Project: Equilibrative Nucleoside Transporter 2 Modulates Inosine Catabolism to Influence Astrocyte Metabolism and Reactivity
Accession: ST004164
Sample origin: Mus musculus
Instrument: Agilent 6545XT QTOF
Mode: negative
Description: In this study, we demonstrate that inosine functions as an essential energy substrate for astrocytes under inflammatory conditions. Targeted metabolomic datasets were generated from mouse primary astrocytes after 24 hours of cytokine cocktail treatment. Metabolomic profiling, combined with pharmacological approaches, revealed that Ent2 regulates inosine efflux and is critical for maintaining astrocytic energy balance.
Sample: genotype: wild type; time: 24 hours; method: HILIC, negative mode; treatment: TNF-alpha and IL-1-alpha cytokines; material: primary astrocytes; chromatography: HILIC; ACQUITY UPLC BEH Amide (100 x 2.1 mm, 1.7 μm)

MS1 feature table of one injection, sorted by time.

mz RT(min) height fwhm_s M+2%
66.0 2.89 3.1e2 12 -
197.0 3.14 2.5e2 5 -
66.0 3.16 3.0e2 3 -
135.0 3.19 3.4e2 3 -
296.9 3.26 3.3e2 2 -
744.8 3.27 3.4e2 3 -
1022.7 3.27 3.2e2 2 -
940.7 3.28 3.0e2 4 -
842.7 3.29 3.6e2 3 -
952.7 3.29 3.6e2 4 -
953.7 3.29 3.5e2 4 -
854.7 3.29 3.5e2 4 -
409.9 3.31 3.6e2 9 -
1177.7 3.34 3.3e2 11 -
1030.7 3.35 2.8e2 5 -
651.9 3.38 2.9e2 3 -
1081.7 3.39 3.3e2 17 -
1011.8 3.40 2.9e2 9 -
1207.7 3.43 3.3e2 14 -
1305.7 3.45 2.8e2 4 -
1256.7 3.46 3.5e2 14 -
1060.7 3.46 3.0e2 5 -
1275.7 3.47 2.6e2 4 -
1040.3 3.49 2.9e2 11 -
1335.7 3.51 3.2e2 13 -
1187.2 3.51 2.8e2 9 -
991.8 3.52 3.5e2 11 -
1238.7 3.52 3.2e2 11 -
1305.7 3.53 3.4e2 5 -
1284.7 3.54 3.4e2 13 -
1206.7 3.55 3.2e2 15 -
1177.7 3.57 2.4e2 4 -
1157.7 3.58 3.3e2 2 -
1236.2 3.58 2.8e2 7 -
1255.7 3.58 3.6e2 16 -
1332.7 3.58 3.3e2 8 -
991.8 3.58 3.2e2 3 -
1062.7 3.67 3.6e2 3 -
1120.8 3.68 3.3e2 2 -
556.9 3.79 3.2e2 4 -
580.9 3.81 2.8e2 2 -
217.0 3.84 3.4e2 8 -
318.9 3.87 3.6e2 5 -
117.0 3.90 3.2e2 4 -
99.0 4.05 3.4e2 12 -
154.9 4.11 3.4e2 9 -
66.0 4.13 3.1e2 13 -
195.1 4.26 3.2e2 3 -
217.0 4.36 3.0e2 3 -
66.0 4.39 3.5e2 9 -
154.9 4.43 3.1e2 13 -
236.9 4.44 2.6e2 6 -
100.0 4.54 3.6e2 2 -
114.0 4.65 3.4e2 4 -
110.1 4.67 3.2e2 4 -
116.1 4.71 3.3e2 3 -
97.0 4.81 3.2e2 10 -
116.9 4.89 3.2e2 9 -
157.0 5.32 3.3e2 4 -
78.0 5.35 2.9e2 5 -
526.8 5.43 3.6e2 3 -
129.0 5.48 3.6e2 2 -
238.0 5.54 3.6e2 2 -
117.0 5.66 3.6e2 3 -
88.0 5.69 2.7e2 6 -
280.0 5.72 3.5e2 4 -
123.0 5.74 3.1e2 3 -
86.0 5.77 2.7e2 3 -
173.0 5.81 3.1e2 5 -
234.0 5.85 3.3e2 2 -
164.0 5.97 2.9e2 9 -
173.1 6.03 2.7e2 2 -
99.9 6.11 2.8e2 11 -
62.0 6.12 3.4e2 5 -
136.9 6.13 2.9e2 6 -
337.0 6.16 3.3e2 3 -
671.1 6.22 3.2e2 2 -
272.9 6.48 2.6e2 6 -
195.9 6.51 3.0e2 12 -
417.1 6.53 2.6e2 8 -
216.1 6.61 2.6e2 3 -
80.9 6.65 2.6e2 3 -
157.0 6.76 3.2e2 5 -
175.0 6.78 3.2e2 5 -
99.9 6.91 2.9e2 12 -
417.1 6.91 2.7e2 3 -
195.9 6.99 3.6e2 53 -
179.0 7.01 3.1e2 11 -
417.1 7.01 2.6e2 3 -
99.9 7.07 3.0e2 6 -
80.9 7.10 3.1e2 6 -
179.0 7.16 3.3e2 3 -
156.9 7.23 3.6e2 6 -
99.9 7.26 3.0e2 4 -
80.9 7.28 3.3e2 3 -
156.9 7.32 3.1e2 5 -
99.9 7.38 3.6e2 9 -
258.9 7.38 3.0e2 6 -
189.0 7.45 2.7e2 2 -
164.0 7.50 2.7e2 2 -
156.9 7.53 3.2e2 5 -
1239.9 7.63 3.1e2 2 -
991.5 7.64 2.4e2 2 -
99.9 7.73 2.9e2 7 -
257.0 7.74 2.9e2 4 -
120.0 7.78 2.7e2 4 -
179.0 7.82 3.2e2 9 -
483.7 7.85 2.5e2 2 -
295.0 7.88 3.0e2 11 -
265.1 7.93 2.6e2 4 -
257.0 7.96 2.6e2 2 -
189.0 7.97 3.5e2 20 -
80.9 8.04 3.2e2 9 -
120.0 8.05 2.7e2 3 -
120.0 8.18 3.1e2 5 -
344.0 8.18 2.8e2 10 -
179.0 8.19 3.3e2 16 -
295.0 8.21 2.5e2 5 -
257.0 8.22 3.3e2 21 -
483.7 8.23 3.0e2 5 -
99.9 8.28 2.8e2 4 -
179.0 8.30 3.4e2 11 -
80.9 8.32 2.9e2 8 -
120.0 8.35 2.6e2 3 -
292.9 8.37 3.1e2 5 -
483.7 8.38 3.1e2 11 -
265.1 8.39 3.4e2 12 -
120.0 8.49 3.0e2 13 -
265.1 8.51 3.3e2 3 -
295.0 8.54 3.4e2 6 -
478.1 8.60 3.0e2 3 -
179.0 8.61 3.6e2 26 -
120.0 8.65 2.9e2 8 -
684.3 8.68 2.8e2 6 -
97.0 8.72 3.0e2 10 -
83.0 8.75 3.4e2 17 -
344.0 8.77 3.3e2 4 -
463.1 8.82 2.6e2 4 -
436.1 8.84 3.4e2 4 -
120.0 8.85 3.5e2 4 -
265.1 8.89 3.7e2 14 -
80.9 8.94 3.1e2 5 -
167.0 8.96 3.3e2 5 -
120.0 8.98 3.6e2 6 -
208.0 8.99 2.9e2 2 -
179.0 8.99 2.9e2 2 -
179.0 9.07 2.7e2 3 -
208.0 9.09 2.4e2 4 -
508.1 9.10 3.2e2 3 -
233.0 9.11 2.7e2 5 -
179.0 9.14 3.4e2 10 -
208.0 9.21 3.5e2 8 -
426.1 9.29 3.2e2 23 -
120.0 9.34 3.6e2 7 -
295.0 9.36 3.5e2 8 -
516.6 9.36 3.3e2 4 -
469.1 9.43 2.8e2 6 -
120.0 9.44 3.7e2 7 -
301.0 9.50 2.4e2 5 -
233.0 9.52 3.2e2 2 -
179.0 9.53 3.4e2 14 -
83.0 9.58 3.6e2 43 -
484.1 9.59 3.2e2 6 -
80.9 9.60 2.7e2 5 -
179.0 9.68 2.5e2 2 -
260.1 9.69 3.4e2 9 -
195.9 9.73 3.0e2 5 -
83.0 9.74 2.7e2 3 -
167.0 9.75 2.7e2 5 -
517.1 9.76 2.7e2 6 -
469.1 9.77 3.1e2 2 -
301.0 9.77 2.7e2 3 -
83.0 9.84 3.0e2 11 -
179.0 9.85 3.0e2 11 -
281.1 9.85 2.7e2 4 -
489.7 9.88 3.1e2 5 -
195.9 9.88 2.9e2 4 -
517.1 9.92 3.2e2 5 -
416.1 9.92 2.7e2 7 -
260.1 9.95 3.1e2 2 -
85.0 9.98 3.4e2 9 -
469.1 10.00 3.1e2 13 -
179.0 10.00 2.9e2 3 -
301.0 10.05 3.2e2 6 -
508.1 10.05 2.9e2 4 -
347.1 10.07 3.0e2 6 -
85.0 10.08 3.2e2 8 -
477.4 10.11 2.7e2 3 -
416.1 10.12 3.1e2 3 -
195.9 10.12 2.8e2 12 -
83.0 10.13 2.7e2 2 -
233.0 10.17 3.3e2 2 -
301.0 10.21 3.0e2 6 -
525.6 10.21 2.4e2 7 -
195.9 10.22 3.1e2 3 -
256.1 10.24 2.7e2 4 -
97.0 10.26 2.9e2 5 -
255.2 10.28 3.6e2 9 -
517.1 10.30 2.8e2 3 -
195.9 10.31 3.2e2 3 -
347.1 10.32 3.5e2 12 -
233.0 10.32 3.0e2 5 -
260.1 10.43 3.0e2 5 -
489.4 10.44 3.4e2 4 -
434.1 10.49 2.6e2 4 -
416.1 10.52 2.9e2 6 -
233.0 10.57 3.4e2 6 -
301.0 10.57 2.8e2 3 -
85.0 10.58 2.4e2 2 -
97.0 10.59 2.8e2 5 -
489.1 10.61 2.7e2 3 -
195.9 10.61 2.6e2 7 -
508.1 10.62 2.9e2 2 -
434.1 10.67 2.6e2 3 -
396.9 10.68 2.5e2 3 -
83.0 10.69 3.6e2 6 -
179.0 10.69 3.4e2 10 -
468.7 10.69 3.3e2 4 -
426.6 10.69 2.5e2 2 -
469.1 10.70 3.5e2 25 -
489.4 10.70 3.4e2 6 -
85.0 10.70 3.0e2 6 -
434.1 10.77 2.5e2 4 -
478.4 10.78 2.8e2 8 -
83.0 10.79 3.2e2 5 -
477.4 10.79 3.2e2 6 -
468.7 10.83 3.1e2 4 -
260.1 10.84 3.3e2 4 -
525.6 10.89 3.5e2 14 -
251.0 10.90 2.8e2 4 -
391.1 10.92 2.9e2 4 -
416.1 10.92 3.4e2 6 -
80.9 10.93 2.7e2 2 -
256.1 10.95 2.5e2 4 -
477.4 11.00 3.3e2 6 -
111.0 11.02 2.9e2 7 -
416.1 11.04 3.0e2 13 -
233.0 11.05 3.6e2 5 -
247.1 11.12 2.9e2 5 -
373.1 11.13 3.1e2 10 -
156.9 11.17 3.5e2 10 -
111.0 11.17 2.6e2 3 -
434.1 11.20 2.8e2 8 -
111.0 11.25 2.6e2 3 -
179.0 11.27 3.2e2 5 -
373.1 11.27 2.7e2 2 -
434.1 11.27 2.9e2 6 -
281.1 11.28 3.1e2 4 -
80.9 11.31 2.9e2 3 -
490.1 11.32 2.5e2 3 -
360.9 11.37 3.1e2 15 -
329.1 11.40 2.8e2 6 -
508.6 11.41 3.1e2 6 -
425.6 11.41 2.8e2 7 -
335.9 11.42 3.4e2 13 -
391.1 11.47 2.5e2 3 -
466.9 11.47 3.2e2 15 -
237.6 11.49 2.9e2 6 -
623.1 11.51 3.2e2 7 -
256.1 11.51 3.0e2 11 -
525.1 11.51 3.0e2 5 -
391.1 11.57 3.2e2 5 -
462.6 11.57 2.4e2 2 -
256.1 11.59 3.5e2 3 -
419.1 11.61 3.4e2 4 -
272.5 11.62 3.4e2 6 -
426.6 11.62 3.5e2 27 -
617.4 11.64 3.0e2 4 -
467.1 11.68 3.5e2 7 -
199.0 11.68 2.6e2 5 -
489.1 11.69 3.4e2 8 -
419.1 11.69 2.7e2 3 -
508.6 11.70 3.2e2 11 -
79.0 11.71 3.4e2 8 -
717.1 11.71 3.3e2 4 -
80.9 11.72 3.1e2 13 -
623.1 11.75 2.8e2 8 -
391.1 11.76 2.6e2 5 -
281.5 11.79 3.4e2 2 -
174.0 11.81 3.4e2 6 -
467.1 11.82 3.2e2 9 -
260.1 11.84 3.0e2 2 -
79.0 11.91 3.1e2 9 -
434.1 11.91 3.0e2 7 -
78.9 11.91 2.8e2 12 -
256.1 11.91 2.5e2 4 -
517.6 11.93 2.6e2 3 -
469.4 11.97 3.6e2 5 -
247.1 12.00 3.0e2 4 -
525.6 12.03 3.0e2 4 -
467.0 12.05 2.8e2 7 -
471.7 12.06 3.1e2 5 -
73.0 12.07 3.3e2 6 -
468.7 12.11 3.7e2 2 -
608.1 12.11 3.2e2 14 -
232.9 12.11 2.7e2 7 -
78.9 12.13 2.9e2 7 -
347.1 12.16 2.6e2 4 -
231.0 12.27 2.6e2 3 -
73.0 12.42 2.9e2 7 -
478.4 12.47 2.7e2 3 -
208.0 12.51 3.4e2 2 -
78.0 12.52 3.1e2 3 -
194.9 12.56 3.4e2 16 -
477.4 12.56 3.1e2 11 -
208.0 12.62 3.3e2 3 -
78.0 12.65 3.2e2 5 -
99.0 12.70 2.9e2 10 -
508.6 12.83 2.8e2 4 -
136.9 12.84 2.6e2 3 -
283.3 12.85 2.6e2 4 -
463.0 12.86 3.2e2 3 -
484.1 12.92 2.7e2 8 -
416.1 12.96 3.0e2 8 -
257.9 13.02 3.1e2 6 -
483.4 13.04 3.6e2 17 -
517.1 13.05 2.4e2 3 -
69.0 13.22 2.9e2 5 -
231.0 13.26 2.8e2 7 -
231.0 13.41 2.8e2 7 -
131.0 13.59 3.4e2 22 -
69.0 13.64 3.3e2 3 -
283.3 13.80 2.6e2 4 -
69.0 13.84 3.4e2 7 -
131.0 14.07 3.5e2 7 -
69.0 14.19 2.9e2 3 -
69.0 14.33 3.5e2 3 -
231.0 14.38 2.8e2 7 -
131.0 14.42 2.7e2 17 -
197.0 14.66 3.3e2 11 -
131.0 14.69 2.7e2 5 -
231.0 14.76 2.5e2 5 -
131.0 14.79 3.0e2 3 -
121.0 14.80 2.7e2 3 -
131.0 14.99 2.9e2 6 -
157.0 15.01 3.5e2 21 -
131.0 15.16 2.8e2 9 -
197.0 15.18 3.1e2 14 -
157.0 15.24 2.9e2 2 -
157.0 15.36 3.0e2 8 -
131.0 15.44 3.3e2 6 -
69.0 15.63 2.7e2 3 -
283.3 15.71 2.7e2 3 -
131.0 15.81 3.1e2 9 -
69.0 15.83 3.4e2 5 -
283.3 15.86 2.6e2 4 -
